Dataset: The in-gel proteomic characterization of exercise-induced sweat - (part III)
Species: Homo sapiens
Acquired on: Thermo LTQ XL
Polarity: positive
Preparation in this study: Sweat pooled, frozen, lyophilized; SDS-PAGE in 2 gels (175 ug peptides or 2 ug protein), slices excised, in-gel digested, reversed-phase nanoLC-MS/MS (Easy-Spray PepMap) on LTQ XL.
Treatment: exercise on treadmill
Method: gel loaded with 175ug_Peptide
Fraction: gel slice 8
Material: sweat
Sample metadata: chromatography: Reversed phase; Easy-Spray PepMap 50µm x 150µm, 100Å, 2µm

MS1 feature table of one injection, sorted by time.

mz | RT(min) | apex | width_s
724.939 | 23.91 | 7.3e3 | 111
516.964 | 23.91 | 6.6e3 | 141
1073.560 | 23.91 | 5.7e3 | 37
547.894 | 23.91 | 5.2e3 | 151
485.983 | 23.91 | 3.3e3 | 94
553.911 | 24.06 | 4.1e3 | 190
556.973 | 24.06 | 3.5e3 | 196
480.988 | 24.21 | 6.2e3 | 123
400.985 | 24.21 | 5.2e3 | 266
443.054 | 24.21 | 5.1e3 | 141
594.969 | 24.21 | 4.2e3 | 174
504.966 | 24.21 | 3.7e3 | 163
600.936 | 24.21 | 3.0e3 | 54
1331.588 | 24.36 | 9.5e3 | 68
548.902 | 24.36 | 7.1e3 | 128
495.952 | 24.36 | 5.9e3 | 133
447.013 | 24.36 | 5.4e3 | 137
1165.513 | 24.36 | 4.8e3 | 73
460.010 | 24.36 | 4.5e3 | 165
554.919 | 24.36 | 3.6e3 | 187
509.926 | 24.36 | 2.8e3 | 103
532.936 | 24.51 | 4.7e3 | 151
886.447 | 24.51 | 3.7e3 | 58
604.092 | 24.51 | 3.0e3 | 63
443.029 | 24.66 | 1.1e4 | 119
978.412 | 24.66 | 8.1e3 | 41
416.262 | 24.66 | 7.2e3 | 66
482.964 | 24.66 | 6.7e3 | 103
587.942 | 24.66 | 6.3e3 | 185
436.002 | 24.66 | 5.1e3 | 148
1131.512 | 24.66 | 5.0e3 | 57
427.007 | 24.66 | 3.5e3 | 102
1134.476 | 24.66 | 3.2e3 | 36
605.352 | 24.66 | 3.1e3 | 31
530.969 | 24.66 | 2.7e3 | 171
467.976 | 24.66 | 2.5e3 | 112
1053.499 | 24.82 | 3.4e3 | 75
457.984 | 24.82 | 3.4e3 | 138
543.325 | 24.96 | 5.5e3 | 129
527.257 | 24.96 | 4.6e3 | 148
831.838 | 25.02 | 8.6e3 | 21
395.940 | 25.19 | 4.0e3 | 120
813.110 | 25.31 | 7.9e3 | 207
982.413 | 25.31 | 4.1e3 | 39
479.966 | 25.31 | 3.9e3 | 148
709.143 | 25.31 | 3.0e3 | 66
440.732 | 25.46 | 1.2e4 | 82
708.390 | 25.46 | 9.3e3 | 45
746.388 | 25.46 | 8.9e3 | 35
628.378 | 25.46 | 8.2e3 | 45
851.394 | 25.46 | 8.2e3 | 45
874.385 | 25.46 | 7.1e3 | 35
932.405 | 25.46 | 6.9e3 | 53
762.409 | 25.46 | 6.6e3 | 35
454.277 | 25.46 | 6.1e3 | 45
602.077 | 25.46 | 5.9e3 | 111
444.037 | 25.46 | 5.7e3 | 57
710.135 | 25.46 | 3.7e3 | 66
383.229 | 25.46 | 3.3e3 | 45
352.032 | 25.46 | 2.4e3 | 111
725.431 | 25.61 | 8.3e3 | 73
444.025 | 25.61 | 6.8e3 | 53
501.232 | 25.61 | 5.7e3 | 120
355.234 | 25.75 | 4.6e3 | 35
846.481 | 25.90 | 3.7e3 | 45
901.162 | 26.06 | 4.4e3 | 92
1253.558 | 26.21 | 1.1e4 | 38
809.290 | 26.21 | 1.1e4 | 66
1179.785 | 26.21 | 1.1e4 | 66
724.116 | 26.21 | 1.1e4 | 109
384.188 | 26.21 | 1.0e4 | 28
1164.157 | 26.21 | 9.1e3 | 38
1217.508 | 26.21 | 8.9e3 | 102
1187.449 | 26.21 | 8.0e3 | 56
1172.797 | 26.36 | 6.8e3 | 66
531.207 | 26.36 | 5.1e3 | 65
1112.505 | 26.52 | 7.7e3 | 111
445.313 | 26.84 | 8.5e3 | 93
471.036 | 26.84 | 8.2e3 | 243
1011.474 | 26.84 | 6.0e3 | 84
690.129 | 26.84 | 4.0e3 | 93
427.303 | 26.99 | 1.1e4 | 94
1144.492 | 26.99 | 1.1e4 | 112
1138.491 | 26.99 | 1.1e4 | 38
597.033 | 26.99 | 6.6e3 | 38
485.051 | 26.99 | 6.4e3 | 196
500.254 | 26.99 | 3.2e3 | 38
791.115 | 27.15 | 9.1e3 | 94
860.387 | 27.15 | 8.6e3 | 57
861.138 | 27.15 | 6.8e3 | 85
588.097 | 27.15 | 5.1e3 | 93
444.025 | 27.15 | 4.6e3 | 85
468.073 | 27.15 | 3.0e3 | 75
849.377 | 27.31 | 4.3e3 | 75
895.635 | 27.46 | 1.2e4 | 38
477.009 | 27.61 | 4.9e3 | 169
384.004 | 27.77 | 7.5e3 | 243
605.352 | 27.77 | 2.9e3 | 187
1169.497 | 27.93 | 7.6e3 | 55
864.140 | 27.93 | 5.6e3 | 65
794.619 | 27.93 | 5.1e3 | 55
490.978 | 27.93 | 3.0e3 | 113
428.250 | 28.39 | 9.6e3 | 28
479.225 | 28.39 | 6.4e3 | 28
859.440 | 28.39 | 5.5e3 | 38
1360.330 | 28.54 | 9.5e3 | 48
1360.582 | 28.54 | 8.6e3 | 29
1360.831 | 28.54 | 7.4e3 | 38
453.031 | 28.54 | 3.2e3 | 96
370.883 | 28.54 | 2.7e3 | 191
1151.843 | 29.02 | 9.5e3 | 52
1152.512 | 29.02 | 5.9e3 | 43
536.000 | 29.02 | 3.9e3 | 78
1148.839 | 29.02 | 3.4e3 | 47
618.054 | 29.18 | 3.8e3 | 37
458.041 | 29.31 | 8.5e3 | 172
1152.176 | 29.31 | 7.0e3 | 43
1160.496 | 29.31 | 2.8e3 | 33
510.231 | 29.37 | 2.2e3 | 21
1367.331 | 29.42 | 2.8e3 | 46
490.978 | 29.49 | 3.1e3 | 19
919.906 | 29.49 | 3.1e3 | 14
464.262 | 29.51 | 3.5e3 | 43
370.005 | 29.59 | 2.1e3 | 27
1155.159 | 29.65 | 2.3e3 | 12
404.033 | 29.65 | 2.1e3 | 26
430.230 | 29.65 | 1.9e3 | 24
358.889 | 29.68 | 1.9e3 | 22
1123.836 | 29.69 | 4.3e3 | 29
485.051 | 29.69 | 3.4e3 | 20
565.260 | 29.72 | 4.9e3 | 50
361.026 | 29.76 | 3.2e3 | 21
496.288 | 29.76 | 2.7e3 | 16
413.267 | 29.76 | 2.6e3 | 18
795.101 | 29.81 | 2.3e3 | 10
1521.807 | 29.86 | 2.2e3 | 11
419.995 | 29.91 | 1.8e3 | 17
359.157 | 29.93 | 2.0e3 | 37
1139.497 | 29.95 | 4.7e3 | 25
1150.487 | 29.95 | 3.2e3 | 15
427.018 | 29.95 | 2.0e3 | 20
587.242 | 30.08 | 3.6e3 | 9
484.204 | 30.08 | 2.2e3 | 12
1256.622 | 30.08 | 2.2e3 | 9
376.151 | 30.14 | 2.5e3 | 20
424.897 | 30.14 | 2.0e3 | 13
967.943 | 30.17 | 3.5e3 | 9
370.005 | 30.17 | 2.7e3 | 25
419.996 | 30.17 | 2.5e3 | 30
485.272 | 30.20 | 9.3e3 | 13
1161.566 | 30.20 | 7.2e3 | 15
372.188 | 30.20 | 6.6e3 | 11
390.235 | 30.20 | 4.8e3 | 11
886.447 | 30.26 | 2.5e3 | 32
577.233 | 30.26 | 1.8e3 | 15
779.370 | 30.32 | 9.0e3 | 15
878.438 | 30.32 | 9.0e3 | 15
991.522 | 30.32 | 5.1e3 | 9
551.257 | 30.32 | 4.6e3 | 22
437.215 | 30.32 | 3.1e3 | 25
371.102 | 30.32 | 2.2e3 | 28
471.036 | 30.32 | 2.0e3 | 15
1120.565 | 30.36 | 3.4e3 | 13
543.278 | 30.36 | 1.8e3 | 22
404.033 | 30.39 | 2.1e3 | 38
385.184 | 30.39 | 2.1e3 | 20
484.204 | 30.49 | 2.2e3 | 26
413.266 | 30.51 | 2.6e3 | 39
471.075 | 30.54 | 3.7e3 | 16
1521.791 | 30.54 | 3.1e3 | 19
369.986 | 30.54 | 1.8e3 | 13
427.018 | 30.60 | 2.5e3 | 15
536.000 | 30.62 | 3.5e3 | 38
353.145 | 30.65 | 3.7e3 | 56
383.974 | 30.65 | 2.0e3 | 16
428.010 | 30.69 | 4.5e3 | 119
416.262 | 30.69 | 2.7e3 | 21
376.151 | 30.69 | 2.3e3 | 12
438.199 | 30.73 | 2.2e3 | 18
1060.536 | 30.78 | 6.2e3 | 11
371.102 | 30.78 | 2.5e3 | 19
730.386 | 30.78 | 3.8e3 | 11
584.066 | 30.78 | 2.0e3 | 11
704.091 | 30.89 | 9.5e3 | 66
372.177 | 30.91 | 3.6e3 | 16
712.284 | 30.91 | 2.1e3 | 6
401.288 | 30.93 | 8.8e3 | 24
805.337 | 30.93 | 3.4e3 | 24
682.108 | 30.93 | 1.8e3 | 11
615.346 | 30.97 | 2.9e3 | 30
681.355 | 30.99 | 8.3e3 | 19
597.288 | 31.02 | 4.1e3 | 27
932.521 | 31.02 | 3.2e3 | 11
1021.393 | 31.02 | 2.9e3 | 11
1129.535 | 31.02 | 2.3e3 | 9
404.033 | 31.02 | 2.3e3 | 12
1070.575 | 31.04 | 6.4e3 | 19
705.094 | 31.04 | 2.8e3 | 43
371.193 | 31.07 | 4.0e3 | 19
1521.810 | 31.10 | 2.5e3 | 11
